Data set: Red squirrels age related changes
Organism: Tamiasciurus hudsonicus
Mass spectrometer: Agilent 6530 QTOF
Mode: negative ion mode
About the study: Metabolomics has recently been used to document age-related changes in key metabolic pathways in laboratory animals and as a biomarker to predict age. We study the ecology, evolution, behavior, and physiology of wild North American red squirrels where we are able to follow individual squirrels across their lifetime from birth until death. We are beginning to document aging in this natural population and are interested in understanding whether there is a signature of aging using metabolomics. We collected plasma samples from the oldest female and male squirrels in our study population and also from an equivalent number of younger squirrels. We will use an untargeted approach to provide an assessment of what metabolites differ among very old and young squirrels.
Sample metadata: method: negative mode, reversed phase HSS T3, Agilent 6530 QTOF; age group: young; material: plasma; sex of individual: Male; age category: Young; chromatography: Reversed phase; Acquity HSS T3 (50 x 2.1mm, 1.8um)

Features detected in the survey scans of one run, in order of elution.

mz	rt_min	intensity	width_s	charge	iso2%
197.808	0.50	2.2e3	2	-	-
195.811	0.50	1.7e3	3	-	-
259.817	0.50	1.5e3	3	-	-
148.949	0.50	6.7e3	3	-	-
164.836	0.50	3.9e3	3	-	-
114.989	0.50	2.7e3	6	-	-
150.947	0.50	2.6e3	3	-	-
262.929	0.50	2.1e3	2	-	-
146.936	0.50	1.9e3	2	-	-
164.930	0.51	2.0e3	15	-	-
273.960	0.51	1.5e3	2	-	-
242.943	0.52	2.6e3	2	-	-
216.936	0.52	2.6e3	3	-	-
145.098	0.52	1.8e3	2	-	-
131.081	0.52	1.7e3	2	-	-
102.956	0.53	4.8e3	2	-	-
199.069	0.53	2.4e3	5	-	-
394.892	0.53	2.4e3	2	-	-
674.981	0.54	3.4e3	3	-	-
386.940	0.54	3.3e3	4	-	-
468.896	0.55	7.9e3	3	-	-
264.934	0.55	2.5e3	3	-	-
128.961	0.55	1.4e3	3	-	-
412.808	0.58	7.4e3	2	-	-
600.707	0.58	6.5e3	2	-	-
358.843	0.58	5.5e3	2	-	-
484.791	0.58	5.5e3	2	-	-
538.754	0.58	4.8e3	2	-	-
416.802	0.58	4.7e3	2	-	-
542.749	0.58	4.6e3	2	-	-
232.898	0.58	3.0e3	2	-	-
588.681	0.59	7.5e3	2	-	-
470.767	0.59	6.3e3	2	-	-
348.816	0.59	6.2e3	2	-	-
474.761	0.59	6.0e3	2	-	-
162.912	0.59	5.8e3	2	-	-
96.922	0.59	5.3e3	2	-	-
532.720	0.59	5.2e3	2	-	-
728.624	0.61	3.7e3	4	-	-
382.681	0.62	6.5e3	3	-	-
110.862	0.62	1.3e3	4	-	-
165.000	0.63	8.2e3	4	-	-
108.864	0.64	1.8e3	4	-	-
162.984	0.65	7.9e3	4	-	-
407.885	0.65	2.2e3	3	-	-
78.885	0.65	2.2e3	4	-	-
148.021	0.66	5.4e3	3	-	-
159.035	0.67	2.6e3	5	-	-
189.046	0.67	2.5e3	4	-	-
354.045	0.68	4.8e3	3	-	-
161.044	0.68	4.8e3	12	-	-
71.015	0.68	2.3e3	3	-	-
469.959	0.68	1.5e3	4	-	-
117.020	0.68	1.5e3	6	-	-
371.120	0.69	7.1e3	4	-	-
437.042	0.69	7.0e3	4	-	-
161.008	0.69	6.1e3	4	-	-
343.999	0.69	6.0e3	4	-	-
353.156	0.69	5.8e3	3	-	-
324.093	0.69	5.4e3	3	-	-
177.040	0.69	5.4e3	4	-	-
160.061	0.69	5.1e3	4	-	-
132.031	0.69	4.3e3	4	-	-
957.969	0.69	4.1e3	9	-	-
493.004	0.69	4.0e3	4	-	-
126.019	0.69	3.8e3	5	-	-
539.137	0.69	3.8e3	3	-	-
495.001	0.69	3.8e3	4	-	-
159.076	0.69	3.3e3	4	-	-
273.073	0.69	3.3e3	4	-	-
477.146	0.69	2.7e3	4	-	-
283.062	0.69	2.6e3	4	-	-
552.959	0.69	2.4e3	4	-	-
447.065	0.69	2.1e3	4	-	-
176.055	0.69	2.1e3	3	-	-
356.117	0.69	2.1e3	4	-	-
349.090	0.69	2.1e3	5	-	-
103.004	0.69	2.0e3	4	-	-
197.025	0.69	1.7e3	3	-	-
497.001	0.69	1.6e3	4	-	-
459.916	0.69	1.6e3	3	-	-
306.969	0.69	1.6e3	4	-	-
213.013	0.69	1.5e3	3	-	-
99.009	0.69	1.4e3	5	-	-
193.815	0.70	3.0e3	10	-	-
343.123	0.70	2.7e3	2	-	-
324.762	0.70	2.4e3	5	-	-
142.994	0.70	4.4e3	3	-	-
116.034	0.70	4.4e3	4	-	-
96.922	0.70	2.6e3	6	-	-
384.718	0.70	2.3e3	4	-	-
316.093	0.70	1.6e3	3	-	-
312.104	0.70	1.5e3	3	-	-
444.674	0.70	1.5e3	4	-	-
442.675	0.70	1.5e3	3	-	-
282.913	0.71	7.4e3	2	-	-
116.071	0.71	5.5e3	11	-	-
226.954	0.71	5.4e3	2	-	-
284.910	0.71	4.7e3	3	-	-
188.057	0.71	4.6e3	4	-	-
340.872	0.71	4.1e3	3	-	-
204.923	0.71	3.4e3	5	-	-
167.000	0.71	2.9e3	3	-	-
122.986	0.71	2.6e3	3	-	-
356.983	0.71	2.4e3	3	-	-
124.989	0.71	1.8e3	3	-	-
458.785	0.71	1.7e3	3	-	-
398.831	0.71	1.6e3	4	-	-
301.020	0.71	1.5e3	9	-	-
57.035	0.71	1.5e3	4	-	-
268.073	0.71	1.3e3	4	-	-
402.825	0.71	1.3e3	3	-	-
204.971	0.72	7.0e3	3	-	-
134.013	0.72	6.1e3	3	-	-
202.925	0.72	6.0e3	4	-	-
158.045	0.72	4.2e3	5	-	-
170.993	0.72	4.1e3	3	-	-
342.870	0.72	4.1e3	3	-	-
204.921	0.72	4.0e3	6	-	-
262.883	0.72	2.9e3	3	-	-
260.887	0.72	2.9e3	3	-	-
164.835	0.72	2.8e3	13	-	-
982.992	0.72	2.4e3	9	1	-
400.829	0.72	2.2e3	3	-	-
288.119	0.72	2.1e3	3	-	-
320.841	0.72	1.9e3	3	-	-
338.108	0.72	1.9e3	3	-	-
115.999	0.72	1.6e3	3	-	-
198.808	0.72	1.5e3	7	-	-
174.040	0.73	6.9e3	4	-	-
232.985	0.73	5.2e3	3	-	-
234.982	0.73	2.6e3	4	-	-
312.927	0.73	2.4e3	2	-	-
113.022	0.73	2.2e3	10	-	-
388.100	0.73	1.5e3	5	-	-
343.028	0.73	1.5e3	2	-	-
62.992	0.73	1.4e3	5	-	-
264.961	0.74	3.1e3	9	-	-
214.873	0.74	2.9e3	6	-	-
308.928	0.74	2.6e3	3	-	-
294.978	0.74	1.7e3	4	-	-
378.084	0.74	1.5e3	2	-	-
314.924	0.74	1.4e3	3	-	-
270.959	0.75	5.7e3	4	-	-
328.916	0.75	2.9e3	3	-	-
286.936	0.75	2.7e3	4	-	-
111.009	0.75	1.6e3	4	-	-
316.958	0.75	1.5e3	3	-	-
310.968	0.75	4.6e3	4	-	-
234.859	0.75	4.3e3	7	-	-
212.874	0.75	4.3e3	6	-	-
156.915	0.75	4.1e3	9	-	-
236.856	0.75	3.5e3	6	-	-
332.949	0.75	2.9e3	5	-	-
272.961	0.75	2.3e3	3	-	-
352.774	0.75	1.9e3	6	-	-
330.912	0.75	1.8e3	3	-	-
354.928	0.75	1.3e3	2	-	-
294.814	0.76	2.5e3	4	-	-
209.053	0.76	2.3e3	5	-	-
292.819	0.76	2.0e3	7	-	-
260.022	0.77	2.6e3	3	-	-
176.900	0.78	2.5e3	7	-	-
318.836	0.78	2.4e3	6	-	-
207.836	0.78	1.8e3	5	-	-
274.869	0.78	1.6e3	8	-	-
296.849	0.78	1.4e3	6	-	-
320.836	0.78	1.4e3	5	-	-
164.948	0.79	6.1e3	5	-	-
151.006	0.79	3.6e3	7	-	-
147.029	0.80	4.7e3	4	-	-
205.839	0.80	2.3e3	5	-	-
180.061	0.80	1.7e3	6	-	-
226.063	0.80	1.3e3	7	-	-
264.966	0.80	2.3e3	5	-	-
274.943	0.80	2.3e3	6	-	-
134.017	0.80	2.1e3	3	-	-
206.001	0.80	1.5e3	4	-	-
102.956	0.80	1.4e3	5	-	-
154.997	0.81	4.4e3	4	-	-
264.913	0.81	2.6e3	6	-	-
229.885	0.81	1.3e3	5	-	-
206.958	0.82	7.4e3	4	-	-
216.908	0.82	5.3e3	7	-	-
148.043	0.82	4.6e3	4	-	-
252.963	0.82	4.2e3	6	-	-
224.965	0.82	3.0e3	3	-	-
134.014	0.82	2.2e3	4	-	-
194.927	0.82	1.7e3	8	-	-
134.865	0.82	1.5e3	10	-	-
143.032	0.82	1.3e3	8	-	-
171.008	0.83	2.2e3	3	-	-
213.887	0.84	5.9e3	3	-	-
215.885	0.84	4.2e3	3	-	-
316.953	0.84	2.2e3	4	-	-
318.964	0.84	1.8e3	3	-	-
142.992	0.84	1.4e3	5	-	-
167.001	0.85	4.4e3	5	-	-
266.929	0.85	3.5e3	3	-	-
255.820	0.85	1.3e3	5	-	-
146.044	0.85	7.4e3	3	-	-
288.916	0.85	2.4e3	2	-	-
257.818	0.85	1.5e3	5	-	-
137.031	0.85	1.3e3	3	-	-
320.947	0.88	5.8e3	7	-	-
215.996	0.88	2.9e3	6	-	-
199.763	0.88	2.1e3	5	-	-
207.008	0.88	1.8e3	13	-	-
425.028	0.88	1.7e3	5	-	-
209.935	0.88	1.5e3	8	-	-
180.018	0.89	5.4e3	3	-	-
197.766	0.89	4.9e3	5	-	-
131.005	0.89	3.7e3	3	-	-
273.032	0.89	3.5e3	6	-	-
220.971	0.89	2.7e3	3	-	-
380.999	0.89	2.2e3	6	-	-
303.888	0.89	1.7e3	4	-	-
192.975	0.89	1.6e3	5	-	-
271.052	0.89	1.6e3	6	-	-
308.889	0.89	1.5e3	5	-	-
134.826	0.89	1.4e3	13	-	-
164.795	0.90	2.9e3	4	-	-
69.002	0.90	2.3e3	4	-	-
224.918	0.90	2.2e3	2	-	-
210.927	0.90	2.0e3	6	-	-
306.893	0.90	1.6e3	3	-	-
164.996	0.90	1.5e3	5	-	-
221.028	0.90	1.3e3	3	-	-
116.032	0.90	4.0e3	6	-	-
165.970	0.90	1.9e3	4	-	-
351.017	0.90	1.7e3	5	-	-
307.995	0.90	1.3e3	6	-	-
204.924	0.90	1.3e3	3	-	-
256.986	0.91	6.9e3	6	-	-
185.952	0.91	6.6e3	5	-	-
257.031	0.91	5.3e3	3	-	-
264.922	0.91	4.7e3	5	-	-
163.971	0.91	4.5e3	5	-	-
352.023	0.91	2.4e3	5	-	-
359.958	0.91	1.9e3	6	-	-
187.951	0.91	1.8e3	4	-	-
398.968	0.91	1.3e3	4	-	-
264.029	0.91	1.2e3	5	-	-
295.999	0.92	3.4e3	3	-	-
202.931	0.92	3.1e3	4	-	-
297.969	0.92	1.7e3	3	-	-
115.996	0.93	4.4e3	6	1	-
286.903	0.93	3.0e3	6	-	-
213.846	0.94	3.3e3	6	-	-
372.064	0.94	3.1e3	5	-	-
224.923	0.94	2.3e3	4	-	-
215.845	0.94	2.1e3	6	-	-
340.987	0.94	1.9e3	4	-	-
118.997	0.95	6.8e3	11	-	-
285.020	0.95	3.5e3	6	1	-
335.067	0.95	2.5e3	4	-	-
232.986	0.95	2.1e3	12	-	-
158.004	0.95	1.8e3	8	-	-
168.977	0.95	1.7e3	11	-	-
136.994	0.95	1.5e3	6	-	-
86.974	0.95	7.9e3	7	-	-
281.001	0.96	7.6e3	5	-	-
166.963	0.96	4.4e3	13	-	-
306.992	0.96	3.4e3	8	-	-
286.999	0.96	2.3e3	6	-	-
407.091	0.96	2.0e3	5	-	-
202.006	0.97	6.5e3	5	-	-
220.972	0.97	2.9e3	4	-	-
237.989	0.97	2.2e3	7	-	-
424.098	0.97	1.7e3	4	-	-
176.996	0.97	1.4e3	8	-	-
173.999	0.99	7.0e3	5	-	-
292.040	0.99	4.2e3	9	-	-
231.922	0.99	3.9e3	11	-	-
299.977	0.99	3.0e3	9	-	-
383.082	0.99	2.8e3	5	-	-
216.001	0.99	2.4e3	6	-	-
322.963	0.99	2.2e3	8	-	-
181.021	0.99	2.0e3	5	-	-
411.991	0.99	1.8e3	3	-	-
232.933	0.99	1.8e3	8	-	-
260.015	0.99	1.7e3	3	-	-
154.974	0.99	1.6e3	10	-	-
333.052	1.00	6.2e3	11	-	-
444.959	1.00	4.4e3	10	-	-
146.005	1.00	4.1e3	4	-	-
202.982	1.00	3.2e3	6	-	-
404.058	1.00	2.5e3	5	-	-
262.988	1.00	2.2e3	3	-	-
223.039	1.00	1.6e3	6	-	-
350.001	1.00	1.3e3	9	-	-
188.011	1.00	7.3e3	4	-	-
148.003	1.00	4.0e3	7	-	-
190.006	1.00	2.4e3	4	-	-
314.929	1.00	1.4e3	9	-	-
359.014	1.00	1.4e3	5	-	-
246.991	1.01	3.4e3	6	-	-
241.005	1.01	1.8e3	4	-	-
238.850	1.01	1.5e3	13	-	-
278.081	1.01	1.5e3	7	-	-
160.020	1.03	4.8e3	8	-	-
70.981	1.03	3.2e3	5	-	-
136.991	1.03	3.0e3	4	-	-
62.960	1.03	1.9e3	6	-	-
172.965	1.05	3.8e3	8	-	-
194.887	1.05	2.9e3	7	-	-
110.971	1.05	2.2e3	5	-	-
270.922	1.05	2.0e3	5	-	-
234.911	1.05	1.6e3	4	-	-
303.004	1.05	6.0e3	5	-	-
310.928	1.05	3.8e3	4	-	-
248.943	1.05	2.1e3	3	-	-
304.998	1.05	1.8e3	3	-	-
324.986	1.05	1.4e3	5	-	-
161.006	1.06	3.2e3	13	-	-
268.034	1.06	2.0e3	6	-	-
130.012	1.06	1.5e3	3	-	-
213.847	1.07	6.5e3	3	-	-
215.844	1.07	3.8e3	3	-	-
181.028	1.07	2.3e3	4	-	-
386.985	1.07	1.5e3	5	-	-
171.010	1.10	5.4e3	3	-	-
119.036	1.10	4.0e3	149	-	-
280.043	1.10	1.9e3	3	-	-
379.088	1.10	1.7e3	6	-	-
357.105	1.10	1.4e3	8	-	-
266.935	1.10	1.3e3	7	-	-
169.044	1.10	3.2e3	5	-	-
118.942	1.11	3.2e3	5	-	-
194.928	1.11	2.6e3	8	-	-
203.020	1.11	1.7e3	4	-	-
165.040	1.11	1.4e3	6	-	-
276.960	1.11	1.4e3	4	-	-
238.892	1.12	1.9e3	5	-	-
254.980	1.12	1.8e3	4	-	-
300.017	1.13	2.6e3	7	-	-
125.016	1.13	2.2e3	3	-	-
199.805	1.15	5.5e3	10	-	-
164.947	1.15	4.5e3	15	-	-
131.036	1.15	1.4e3	10	-	-
201.801	1.17	1.4e3	9	-	-
238.891	1.18	1.3e3	8	-	-
258.952	1.19	2.5e3	9	-	-
257.027	1.19	2.2e3	6	-	-
137.035	1.19	1.6e3	11	-	-
277.861	1.20	3.2e3	4	-	-
279.857	1.20	3.0e3	8	-	-
229.032	1.20	2.9e3	14	-	-
164.012	1.20	1.6e3	7	-	-
167.002	1.21	5.3e3	10	1	-
288.878	1.21	4.1e3	6	-	-
290.875	1.21	3.8e3	6	1	32
308.097	1.21	2.7e3	9	-	-
196.023	1.21	2.6e3	7	-	-
207.050	1.21	1.8e3	11	-	-
247.984	1.22	6.0e3	8	-	-
257.073	1.22	2.1e3	6	-	-
372.104	1.23	3.6e3	6	-	-
185.994	1.23	3.0e3	8	-	-
240.045	1.23	2.6e3	9	-	-
396.114	1.23	2.6e3	6	-	-
255.823	1.23	2.1e3	11	-	-
288.118	1.24	2.5e3	7	-	-
257.819	1.25	2.1e3	12	-	-
234.954	1.25	1.6e3	5	-	-
71.014	1.26	1.9e3	7	-	-
193.019	1.27	1.9e3	8	-	-
173.009	1.28	4.6e3	10	-	-
160.061	1.28	3.6e3	5	-	-
169.047	1.28	1.7e3	4	-	-
248.993	1.28	1.7e3	5	-	-
270.973	1.28	1.6e3	9	-	-
967.004	1.29	1.4e3	74	-	-
171.040	1.30	4.5e3	7	-	-
111.017	1.30	1.5e3	5	-	-
158.080	1.30	1.4e3	8	-	-
155.014	1.30	2.7e3	7	-	-
101.025	1.30	2.6e3	17	-	-
202.052	1.30	1.7e3	5	-	-
187.011	1.30	1.5e3	4	-	-
145.014	1.31	1.3e3	10	-	-
240.023	1.32	2.2e3	6	-	-
218.046	1.32	1.8e3	4	-	-
99.008	1.32	1.5e3	14	-	-
238.025	1.33	6.3e3	7	-	-
175.019	1.33	2.2e3	12	-	-
441.081	1.33	1.5e3	7	-	-
503.074	1.33	1.4e3	4	1	-
419.964	1.33	1.3e3	10	-	-
188.056	1.34	7.5e3	4	-	-
300.016	1.34	6.8e3	7	1	8
320.075	1.34	5.1e3	4	1	-
216.042	1.34	5.0e3	6	-	-
257.030	1.34	4.3e3	3	-	-
360.128	1.34	2.9e3	7	-	-
176.975	1.34	1.6e3	12	-	-
357.975	1.34	1.3e3	7	-	-
174.976	1.35	5.4e3	14	-	-
361.134	1.35	4.1e3	4	-	-
205.035	1.35	4.0e3	5	-	-
